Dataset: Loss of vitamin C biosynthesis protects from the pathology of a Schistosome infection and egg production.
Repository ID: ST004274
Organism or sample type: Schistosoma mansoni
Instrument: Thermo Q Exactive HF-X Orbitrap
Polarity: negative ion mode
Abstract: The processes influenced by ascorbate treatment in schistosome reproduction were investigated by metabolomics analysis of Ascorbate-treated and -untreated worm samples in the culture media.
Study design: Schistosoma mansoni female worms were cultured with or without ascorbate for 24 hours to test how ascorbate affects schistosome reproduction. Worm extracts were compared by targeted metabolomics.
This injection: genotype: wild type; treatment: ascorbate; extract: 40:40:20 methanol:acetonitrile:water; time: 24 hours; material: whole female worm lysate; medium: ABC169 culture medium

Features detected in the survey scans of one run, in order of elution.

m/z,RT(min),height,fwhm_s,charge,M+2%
275.022,9.51,2.4e5,7,-,-
302.065,9.51,2.4e5,9,-,-
237.988,9.51,2.3e5,21,-,-
72.993,9.51,1.9e5,10,-,-
198.954,9.51,1.3e5,36,-,-
614.242,9.51,1.1e5,10,-,-
121.039,9.51,1.0e5,28,-,-
314.965,9.53,2.1e6,12,-,-
235.992,9.53,1.1e6,20,-,-
313.969,9.53,5.1e5,10,-,-
315.965,9.53,2.3e5,12,1,-
316.962,9.53,1.5e5,12,-,-
434.135,9.53,9.4e4,17,-,-
124.040,9.55,3.4e5,264,-,-
167.002,9.55,9.7e4,28,-,-
78.960,9.55,8.4e4,13,-,-
165.015,9.59,3.0e5,8,-,-
400.007,9.59,1.8e5,13,-,-
582.252,9.59,9.9e4,18,-,-
139.043,9.61,1.5e6,5,-,-
535.037,9.61,6.1e5,10,1,-
384.033,9.61,3.6e5,14,-,-
311.002,9.61,2.1e5,12,-,-
372.141,9.61,1.7e5,16,-,-
194.997,9.61,1.6e5,8,-,-
644.062,9.61,8.5e4,12,-,-
114.056,9.63,1.9e6,12,-,-
165.023,9.63,3.3e5,44,-,-
357.000,9.63,3.3e5,12,-,-
210.008,9.63,3.0e5,9,-,-
160.962,9.63,1.4e5,13,-,-
440.028,9.63,1.4e5,10,-,-
587.030,9.63,1.2e5,15,-,-
363.048,9.63,1.2e5,12,-,-
482.009,9.63,9.4e4,16,-,-
519.052,9.65,5.3e5,8,-,-
291.084,9.65,4.3e5,8,-,-
199.001,9.65,3.5e5,9,-,-
165.015,9.65,2.7e5,9,-,-
622.081,9.65,1.5e5,9,-,-
